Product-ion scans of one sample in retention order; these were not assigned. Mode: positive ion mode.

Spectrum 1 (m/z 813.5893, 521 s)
# VS [over 50%]
117.092, 215.142, 226.951, 813.580
# S [15 to 50%]
150.127, 157.121, 184.888, 200.953, 273.176, 316.161, 447.298, 479.844, 563.375, 603.399, 728.981, 778.364, 807.971, 810.549

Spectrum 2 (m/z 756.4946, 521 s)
# VS [over 50%]
756.495
# M [4 to 15%]
87.045, 337.105, 733.994, 754.011, 754.518
# W [up to 4%]
81.032, 184.077, 226.951, 229.145, 287.186, 299.143, 581.397, 704.481, 733.487, 734.491, 735.003, 754.839

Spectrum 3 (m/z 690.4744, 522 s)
# VS [over 50%]
690.472
# M [4 to 15%]
157.120, 158.968, 226.953, 687.529, 688.003
# W [up to 4%]
184.891, 215.169, 235.160, 294.212, 420.884, 420.915, 433.313, 556.760, 649.330, 686.830, 687.587, 687.622

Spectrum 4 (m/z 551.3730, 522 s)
# VS [over 50%]
551.372
# M [4 to 15%]
81.033, 228.827, 298.345, 467.823, 530.339, 549.342, 549.436
# W [up to 4%]
111.118, 132.986, 169.046, 224.243, 288.851, 298.304, 316.845, 329.169, 351.194, 389.237

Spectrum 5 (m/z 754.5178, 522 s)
# VS [over 50%]
87.046, 337.104, 733.485, 751.511, 754.512
# S [15 to 50%]
184.075, 226.953, 310.835, 338.110, 354.229, 365.136, 371.240, 649.408, 704.468, 733.998, 734.490, 735.035, 750.515

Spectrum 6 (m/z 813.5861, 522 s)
# VS [over 50%]
117.092, 813.585
# S [15 to 50%]
150.131, 158.968, 175.140, 200.943, 213.112, 226.951, 233.175, 315.049, 447.292, 564.376, 679.469, 719.486, 763.512, 787.044, 809.521, 811.613

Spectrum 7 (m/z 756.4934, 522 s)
# VS [over 50%]
756.495
# M [4 to 15%]
87.045, 754.020, 754.519
# W [up to 4%]
88.047, 158.964, 184.074, 226.952, 229.147, 299.149, 319.213, 337.103, 704.466, 733.485, 733.984, 753.256, 753.498, 754.085

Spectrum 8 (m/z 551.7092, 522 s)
# VS [over 50%]
551.709
# M [4 to 15%]
90.974, 158.961, 170.095, 298.346, 408.256, 410.129, 525.368, 529.332
# W [up to 4%]
117.089, 166.086, 254.248, 482.201, 510.868, 521.336, 527.888, 533.386, 540.198

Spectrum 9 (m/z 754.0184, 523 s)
# VS [over 50%]
733.492, 754.023
# S [15 to 50%]
87.044, 203.129, 226.949, 337.111, 704.978, 733.992, 734.483, 751.516, 752.509
# M [4 to 15%]
338.100, 457.276, 475.294, 681.466, 734.547, 734.994, 751.983

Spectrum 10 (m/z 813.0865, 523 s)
# VS [over 50%]
813.088
# S [15 to 50%]
99.083, 117.091, 200.951, 215.144, 226.953, 244.169, 389.254, 505.336, 563.371, 597.847, 720.500, 737.516, 805.070
# M [4 to 15%]
273.193, 303.206, 809.569, 809.677

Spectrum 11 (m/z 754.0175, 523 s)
# VS [over 50%]
733.491, 754.015
# S [15 to 50%]
87.043, 229.143, 337.110, 704.484, 733.999, 734.488
# M [4 to 15%]
184.074, 203.123, 299.149, 704.972, 733.436, 750.533, 751.478, 751.528, 752.050, 752.515

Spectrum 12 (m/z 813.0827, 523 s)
# VS [over 50%]
813.074
# S [15 to 50%]
117.091, 175.135, 273.187, 331.232, 447.296, 506.828, 563.378, 564.381, 679.476, 795.567, 805.068, 809.545, 810.630, 811.531
# M [4 to 15%]
216.917, 336.931, 727.375

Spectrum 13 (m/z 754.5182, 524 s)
# VS [over 50%]
87.045, 754.519
# S [15 to 50%]
226.952, 337.105, 733.496, 733.996, 735.018, 751.528
# M [4 to 15%]
80.948, 81.030, 287.191, 338.116, 345.238, 359.211, 371.238, 712.457, 751.598, 752.546

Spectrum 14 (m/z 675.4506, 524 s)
# VS [over 50%]
675.453
# S [15 to 50%]
365.135
# M [4 to 15%]
81.030, 90.978, 129.092, 337.095, 338.105, 354.900, 357.278, 377.258, 463.879, 640.915, 642.118, 652.964, 672.991, 673.117, 673.476, 673.589

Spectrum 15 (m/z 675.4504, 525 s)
# VS [over 50%]
675.451
# M [4 to 15%]
157.121, 226.953, 337.106, 365.065, 365.137, 652.441, 652.957, 672.447, 672.982, 673.476, 673.520
# W [up to 4%]
87.046, 151.152, 184.887, 264.182, 357.281, 371.243

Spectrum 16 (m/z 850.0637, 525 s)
# VS [over 50%]
815.558, 816.065
# S [15 to 50%]
814.548, 816.561, 817.073
# M [4 to 15%]
184.891, 216.919, 226.919, 226.955, 294.857, 320.859, 400.940, 745.279, 815.060, 815.206, 815.998, 817.580, 847.572

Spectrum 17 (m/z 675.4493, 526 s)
# VS [over 50%]
675.448
# M [4 to 15%]
337.104, 365.140, 652.442, 672.985, 673.476, 673.525
# W [up to 4%]
90.980, 158.961, 184.894, 216.924, 226.950, 264.170, 322.206, 366.136, 402.043, 623.428, 672.517

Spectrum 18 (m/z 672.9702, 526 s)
# VS [over 50%]
669.424, 669.936, 670.448, 670.953, 672.965
# S [15 to 50%]
184.890, 206.145, 226.955, 235.163, 284.820, 340.974, 547.020, 604.995, 623.947, 640.391, 652.944, 670.209, 670.870

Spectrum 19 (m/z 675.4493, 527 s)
# VS [over 50%]
675.449
# S [15 to 50%]
365.129
# M [4 to 15%]
200.950, 264.184, 337.104, 672.973, 673.453
# W [up to 4%]
158.964, 175.140, 320.855, 371.233, 437.212, 631.387, 641.436, 652.447, 653.440, 672.452, 673.511

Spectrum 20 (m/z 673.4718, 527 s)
# VS [over 50%]
226.955, 669.939, 673.465
# S [15 to 50%]
99.082, 157.126, 206.141, 286.907, 337.107, 365.138, 492.930, 539.623, 640.919, 648.065, 652.455, 652.962, 670.442, 670.948, 671.469

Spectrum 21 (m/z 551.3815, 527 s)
# VS [over 50%]
87.047, 271.150, 298.349, 413.225, 414.934, 549.495
# S [15 to 50%]
89.053, 133.089, 184.890, 268.257, 299.345, 329.193, 389.964, 438.193, 508.983, 518.357, 548.597, 549.289

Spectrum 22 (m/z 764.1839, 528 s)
# VS [over 50%]
764.189
# S [15 to 50%]
90.978, 158.964, 184.072, 226.956, 284.812, 455.348, 496.843, 554.883, 556.757, 727.482, 727.861, 744.848, 745.175, 757.545, 761.536, 762.492, 762.527

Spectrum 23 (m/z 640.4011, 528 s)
# VS [over 50%]
640.409
# S [15 to 50%]
81.035, 87.042, 184.890
# M [4 to 15%]
85.099, 90.975, 128.954, 177.114, 200.134, 336.908, 404.914, 406.935, 617.913, 619.052, 637.175, 637.473, 638.543, 638.575

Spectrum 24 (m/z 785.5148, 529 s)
# VS [over 50%]
785.513
# S [15 to 50%]
783.045
# M [4 to 15%]
87.044, 226.948, 365.126, 430.918, 509.332, 751.079, 756.524, 756.997, 762.525, 763.509, 763.853, 764.195, 764.848, 782.661, 782.964, 783.528

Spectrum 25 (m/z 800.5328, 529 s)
# VS [over 50%]
800.540
# S [15 to 50%]
563.381, 744.863, 779.534, 798.580
# M [4 to 15%]
90.977, 186.122, 197.114, 226.949, 252.877, 320.870, 322.870, 326.892, 388.851, 498.897, 527.158, 732.654, 745.179

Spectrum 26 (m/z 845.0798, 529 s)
# VS [over 50%]
845.085
# S [15 to 50%]
226.951, 815.565, 816.061, 841.573
# M [4 to 15%]
216.904, 348.225, 362.918, 365.140, 808.019, 816.573, 840.897, 841.230, 841.925, 842.103, 842.240, 842.589, 843.546

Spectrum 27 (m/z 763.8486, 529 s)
# VS [over 50%]
763.850
# S [15 to 50%]
101.074, 226.950, 252.878, 352.801, 352.900, 420.884, 457.237, 486.286, 744.841, 745.178, 745.503, 745.869, 745.954, 760.562, 762.201
# M [4 to 15%]
184.071, 337.104

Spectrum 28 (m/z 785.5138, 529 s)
# VS [over 50%]
785.514
# M [4 to 15%]
783.033, 783.538
# W [up to 4%]
87.046, 184.073, 203.127, 226.950, 229.142, 258.166, 461.205, 650.833, 762.514, 763.009, 763.516, 763.845, 764.526, 764.847, 783.178

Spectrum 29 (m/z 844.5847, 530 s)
# VS [over 50%]
844.582
# M [4 to 15%]
226.948, 365.133, 841.233, 841.603, 841.911, 842.248, 842.622
# W [up to 4%]
217.210, 764.017, 808.541, 816.071, 822.551, 822.905, 840.888, 841.530, 841.860, 842.524

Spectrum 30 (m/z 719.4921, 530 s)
# VS [over 50%]
719.495
# S [15 to 50%]
226.954
# M [4 to 15%]
117.101, 157.121, 178.089, 184.885, 243.026, 267.152, 311.221, 315.863, 406.143, 598.796, 675.973, 698.465, 699.513, 709.195, 717.454, 717.645

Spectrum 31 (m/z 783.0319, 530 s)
# VS [over 50%]
87.045, 762.515, 763.021, 779.524, 780.554, 783.040
# S [15 to 50%]
226.954, 252.877, 589.369, 659.394, 704.972, 717.876, 741.999, 763.519, 764.192, 764.540, 764.847, 779.691

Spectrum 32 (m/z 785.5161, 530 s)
# VS [over 50%]
785.518
# M [4 to 15%]
783.042, 783.542
# W [up to 4%]
87.044, 158.965, 200.129, 226.952, 229.136, 733.986, 762.512, 763.016, 763.518, 763.850, 764.184, 764.525, 781.518, 782.846, 783.668

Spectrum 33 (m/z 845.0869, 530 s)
# VS [over 50%]
845.085
# M [4 to 15%]
226.954, 365.132, 841.227, 841.565, 841.909, 843.118, 843.569
# W [up to 4%]
757.004, 757.849, 808.022, 816.069, 822.243, 822.559, 841.628, 842.107, 842.623, 842.696

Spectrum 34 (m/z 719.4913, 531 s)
# VS [over 50%]
719.495
# M [4 to 15%]
90.978, 184.887, 716.543, 717.010, 717.987
# W [up to 4%]
81.031, 226.959, 229.137, 268.871, 272.169, 301.246, 311.220, 337.105, 627.152, 652.539, 680.952, 717.496

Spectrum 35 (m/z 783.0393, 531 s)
# VS [over 50%]
763.012, 783.044
# S [15 to 50%]
87.043, 203.127, 226.951, 733.491, 762.505, 763.523, 764.529, 779.510, 781.538
# M [4 to 15%]
158.965, 175.134, 184.075, 202.941, 734.658, 780.514, 780.550

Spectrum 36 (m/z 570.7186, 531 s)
# VS [over 50%]
570.719
# M [4 to 15%]
87.049, 90.976, 97.097, 99.080, 117.090, 162.997, 216.926, 229.997, 244.168, 249.063, 348.755, 366.308, 437.871, 487.324, 561.382, 567.593, 568.360

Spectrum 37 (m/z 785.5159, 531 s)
# VS [over 50%]
785.516
# M [4 to 15%]
783.037, 783.542
# W [up to 4%]
87.045, 145.088, 203.128, 229.140, 447.910, 733.512, 762.510, 763.017, 763.509, 763.840, 764.182, 764.511, 765.198, 782.536, 783.867

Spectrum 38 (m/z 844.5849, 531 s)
# VS [over 50%]
844.583
# M [4 to 15%]
841.238, 841.586, 842.105, 842.608
# W [up to 4%]
117.093, 226.949, 273.188, 561.374, 798.334, 815.565, 816.049, 825.905, 840.835, 840.906, 841.936, 842.218, 842.265

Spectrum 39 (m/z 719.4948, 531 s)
# VS [over 50%]
719.496
# M [4 to 15%]
81.032, 226.954
# W [up to 4%]
99.082, 157.121, 177.119, 184.889, 206.132, 230.968, 303.192, 310.836, 514.792, 662.563, 699.422, 706.988, 717.015, 717.506, 717.715

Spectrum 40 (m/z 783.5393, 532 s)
# VS [over 50%]
87.045, 762.511, 763.009, 783.540
# S [15 to 50%]
226.953, 371.237, 733.493, 734.497, 763.527, 764.202, 764.525, 779.528, 780.530
# M [4 to 15%]
203.128, 532.331, 705.471, 780.486, 781.664

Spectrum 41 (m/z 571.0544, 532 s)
# VS [over 50%]
571.055
# M [4 to 15%]
200.957, 226.945, 273.193, 283.272, 336.935, 562.643
# W [up to 4%]
186.121, 248.138, 333.326, 337.117, 447.815, 487.795, 506.798, 568.379, 568.492, 568.578, 569.514

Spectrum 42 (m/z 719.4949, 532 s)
# VS [over 50%]
719.493
# M [4 to 15%]
717.010
# W [up to 4%]
81.029, 99.082, 148.012, 233.174, 320.869, 322.216, 324.903, 346.787, 378.831, 389.255, 458.306, 651.784, 715.998, 716.461, 716.579, 717.468

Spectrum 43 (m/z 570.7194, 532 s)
# VS [over 50%]
570.719
# M [4 to 15%]
200.952, 337.104, 567.891
# W [up to 4%]
90.973, 117.091, 125.039, 184.890, 186.120, 215.143, 226.960, 247.837, 273.164, 285.292, 336.922, 394.332, 546.037, 568.567

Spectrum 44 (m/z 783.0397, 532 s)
# VS [over 50%]
762.516, 763.013, 763.524, 783.041
# S [15 to 50%]
87.045, 226.952, 733.497, 779.516, 780.546, 780.654
# M [4 to 15%]
229.147, 287.686, 365.143, 480.291, 739.529, 740.015, 763.995, 764.527

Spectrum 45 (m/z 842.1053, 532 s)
# VS [over 50%]
226.956, 842.104
# S [15 to 50%]
117.089, 157.120, 175.135, 198.121, 233.177, 284.812, 389.255, 670.462, 816.271, 822.236, 822.576, 835.576, 839.591, 839.692, 840.264, 840.572

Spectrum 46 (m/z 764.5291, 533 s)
# VS [over 50%]
764.528
# S [15 to 50%]
87.043, 226.953, 744.844, 762.550, 762.851
# M [4 to 15%]
101.072, 200.951, 247.821, 430.915, 573.370, 719.514, 745.187, 745.536, 745.852, 761.861, 761.974, 762.983

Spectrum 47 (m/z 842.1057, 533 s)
# VS [over 50%]
117.090, 842.101
# S [15 to 50%]
157.124, 226.949, 244.169, 313.199, 346.782, 365.143, 389.261, 505.338, 621.382, 621.428, 779.876, 822.239, 822.584, 834.090, 834.591, 839.579

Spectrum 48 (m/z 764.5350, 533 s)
# VS [over 50%]
764.528
# S [15 to 50%]
87.044, 101.072, 158.965, 226.952, 744.841
# M [4 to 15%]
139.071, 229.143, 291.217, 312.188, 380.747, 592.951, 745.208, 761.054, 761.865, 762.182, 762.515, 762.887

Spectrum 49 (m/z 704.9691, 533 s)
# VS [over 50%]
226.952, 704.976
# S [15 to 50%]
157.121, 206.145, 362.940, 365.137, 372.251, 566.884, 681.471, 701.512, 702.001, 702.984
# M [4 to 15%]
158.134, 158.968, 255.159, 430.908, 669.427, 690.056

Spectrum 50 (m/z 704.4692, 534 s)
# VS [over 50%]
704.469
# S [15 to 50%]
226.954
# M [4 to 15%]
115.081, 158.961, 177.116, 184.890, 337.102, 362.921, 365.132, 430.919, 498.907, 627.000, 681.462, 691.138, 701.498, 701.989, 702.494, 702.600

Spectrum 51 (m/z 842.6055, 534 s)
# VS [over 50%]
842.598
# S [15 to 50%]
117.092, 226.952, 234.176, 331.210, 389.262, 427.295, 447.293, 563.369, 737.501, 738.512, 756.994, 796.544, 839.604, 840.081, 840.647, 840.899, 841.078

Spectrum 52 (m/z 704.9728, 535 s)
# VS [over 50%]
704.975
# M [4 to 15%]
158.966, 226.953, 365.137, 430.921, 498.907, 701.983, 702.503
# W [up to 4%]
90.977, 117.020, 157.120, 206.138, 294.940, 359.204, 396.928, 681.472, 681.951, 702.979

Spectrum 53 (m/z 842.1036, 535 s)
# VS [over 50%]
842.102
# S [15 to 50%]
117.090, 226.953, 331.217, 447.292, 505.350, 563.379, 566.879, 620.417, 622.420, 679.466, 795.543, 839.599
# M [4 to 15%]
175.132, 273.190, 362.929, 829.627, 839.654

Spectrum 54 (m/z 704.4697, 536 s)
# VS [over 50%]
704.471
# S [15 to 50%]
701.994
# M [4 to 15%]
226.952, 430.914, 681.466, 681.968, 702.483
# W [up to 4%]
157.120, 184.882, 294.939, 307.857, 357.387, 362.918, 365.141, 411.377, 467.329, 682.463, 701.437

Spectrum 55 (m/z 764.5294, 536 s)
# VS [over 50%]
764.526
# S [15 to 50%]
101.072, 226.950, 762.878
# M [4 to 15%]
81.031, 87.045, 158.965, 184.891, 216.924, 228.960, 362.925, 621.410, 745.191, 757.535, 761.847, 762.528, 762.633, 763.004

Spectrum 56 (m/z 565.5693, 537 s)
# VS [over 50%]
282.279, 310.310, 565.570
# S [15 to 50%]
226.950, 281.298, 283.280, 299.305, 311.314, 362.926
# M [4 to 15%]
81.032, 158.965, 249.154, 309.330, 312.318, 327.336, 430.911, 562.331, 563.391

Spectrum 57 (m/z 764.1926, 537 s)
# VS [over 50%]
764.190
# S [15 to 50%]
101.071, 226.952, 762.533
# M [4 to 15%]
117.089, 218.929, 325.221, 352.806, 438.274, 677.440, 727.476, 727.974, 728.012, 737.499, 745.175, 760.629, 761.861, 762.165

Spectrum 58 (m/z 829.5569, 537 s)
# VS [over 50%]
829.561
# S [15 to 50%]
87.045, 117.093, 175.134, 215.146, 226.949, 233.175, 273.193, 273.695, 389.262, 505.341, 621.421, 793.522, 825.681, 826.547, 827.082, 827.579, 827.676

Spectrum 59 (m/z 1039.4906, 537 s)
# VS [over 50%]
871.573, 872.576
# S [15 to 50%]
226.949, 533.250, 593.276, 873.577
# M [4 to 15%]
362.921, 517.238, 534.258, 539.245, 540.255, 592.275, 593.215, 594.260, 595.261, 770.867, 893.574, 1037.687

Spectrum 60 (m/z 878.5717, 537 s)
# VS [over 50%]
595.282, 844.581, 845.090, 874.582
# S [15 to 50%]
534.263, 535.261, 536.267, 594.281, 596.284, 845.580, 875.594
# M [4 to 15%]
226.954, 461.222, 593.277, 844.080, 846.090, 873.580, 874.109

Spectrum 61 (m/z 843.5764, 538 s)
# VS [over 50%]
843.573
# S [15 to 50%]
447.289, 841.233
# M [4 to 15%]
117.092, 175.135, 226.955, 233.175, 389.271, 563.373, 622.428, 681.469, 806.213, 815.042, 840.895, 841.563, 841.605, 841.661, 841.904

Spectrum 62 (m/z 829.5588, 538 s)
# VS [over 50%]
829.562
# S [15 to 50%]
186.125, 352.808, 806.557, 807.060, 827.672
# M [4 to 15%]
184.890, 226.953, 331.213, 389.252, 505.854, 587.572, 621.410, 793.064, 826.688, 827.058, 827.578, 827.918

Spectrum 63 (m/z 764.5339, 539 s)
# VS [over 50%]
764.527
# S [15 to 50%]
762.530, 762.876
# M [4 to 15%]
90.977, 101.072, 117.092, 226.953, 729.034, 745.187, 761.863, 762.194
# W [up to 4%]
273.162, 337.110, 684.975, 727.455, 745.874, 761.542, 762.939

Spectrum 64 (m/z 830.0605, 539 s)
# VS [over 50%]
828.557, 830.053
# S [15 to 50%]
175.131, 226.948, 352.804, 806.545, 826.525, 827.595
# M [4 to 15%]
81.032, 158.963, 284.821, 487.318, 621.421, 679.470, 692.821, 806.050, 826.576, 827.559

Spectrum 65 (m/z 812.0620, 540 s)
# VS [over 50%]
791.537, 792.035, 812.059
# S [15 to 50%]
87.046, 226.954, 325.216, 362.913, 762.504, 792.547, 793.545, 808.018, 809.596
# M [4 to 15%]
284.159, 306.203, 342.216, 719.515, 764.015, 793.069

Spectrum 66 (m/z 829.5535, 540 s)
# VS [over 50%]
829.559
# S [15 to 50%]
226.951
# M [4 to 15%]
81.030, 115.075, 302.709, 316.221, 352.808, 432.772, 447.294, 505.340, 558.861, 777.545, 805.541, 806.581, 807.048, 825.695, 826.557, 827.093

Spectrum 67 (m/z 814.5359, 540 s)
# VS [over 50%]
814.536
# M [4 to 15%]
791.533, 812.058, 812.556
# W [up to 4%]
87.044, 258.166, 327.195, 362.932, 762.508, 768.537, 785.515, 792.033, 792.547, 807.177, 810.156, 811.654, 812.463, 812.907

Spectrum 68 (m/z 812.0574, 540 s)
# VS [over 50%]
87.044, 791.528, 792.031, 812.059
# S [15 to 50%]
200.122, 226.119, 763.525, 792.533, 793.028, 809.639
# M [4 to 15%]
158.966, 288.692, 337.109, 763.016, 808.626, 809.581, 810.090, 810.550

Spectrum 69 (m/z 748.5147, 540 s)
# VS [over 50%]
745.180, 748.510
# S [15 to 50%]
744.849, 745.527, 745.855
# M [4 to 15%]
87.045, 117.090, 270.974, 284.820, 293.707, 351.217, 423.365, 510.843, 714.798, 736.464, 746.022, 746.543, 746.594

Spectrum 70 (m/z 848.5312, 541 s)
# VS [over 50%]
844.577, 845.084, 845.583
# S [15 to 50%]
814.535, 846.084
# M [4 to 15%]
815.036, 815.537, 844.074, 844.497, 846.585
# W [up to 4%]
226.949, 791.563, 816.555, 844.799, 844.957, 845.429, 845.472, 846.964

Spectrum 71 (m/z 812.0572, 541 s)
# VS [over 50%]
791.534, 812.057
# S [15 to 50%]
87.044, 792.036, 792.540, 809.578
# M [4 to 15%]
150.132, 184.891, 226.951, 233.173, 742.485, 763.019, 763.502, 764.527, 768.529, 808.546, 809.677, 810.524

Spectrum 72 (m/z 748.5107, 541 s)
# VS [over 50%]
748.512
# S [15 to 50%]
745.185, 745.509
# M [4 to 15%]
184.885, 226.953, 252.876, 744.847, 745.568, 745.842, 746.177, 746.563, 746.867
# W [up to 4%]
316.211, 626.925, 740.565, 744.497, 745.724, 746.626

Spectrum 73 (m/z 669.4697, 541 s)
# VS [over 50%]
669.464
# S [15 to 50%]
226.956, 667.455
# M [4 to 15%]
158.966, 217.096, 235.085, 297.929, 336.927, 342.784, 362.928, 430.914, 499.841, 601.031, 604.979, 666.206, 666.970, 667.555, 667.761

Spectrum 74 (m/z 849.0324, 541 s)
# VS [over 50%]
845.085, 845.588
# S [15 to 50%]
814.533, 815.034, 815.542, 844.583, 846.090
# M [4 to 15%]
90.979, 226.949, 763.011, 816.031, 822.578, 844.990, 845.705, 846.479, 846.592, 847.089
# W [up to 4%]
814.967

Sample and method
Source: Homo sapiens
Acquired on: maXis
Study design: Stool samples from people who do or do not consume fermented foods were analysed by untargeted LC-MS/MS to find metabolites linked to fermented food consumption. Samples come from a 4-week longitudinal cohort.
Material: feces
Study: Danone fermentation study
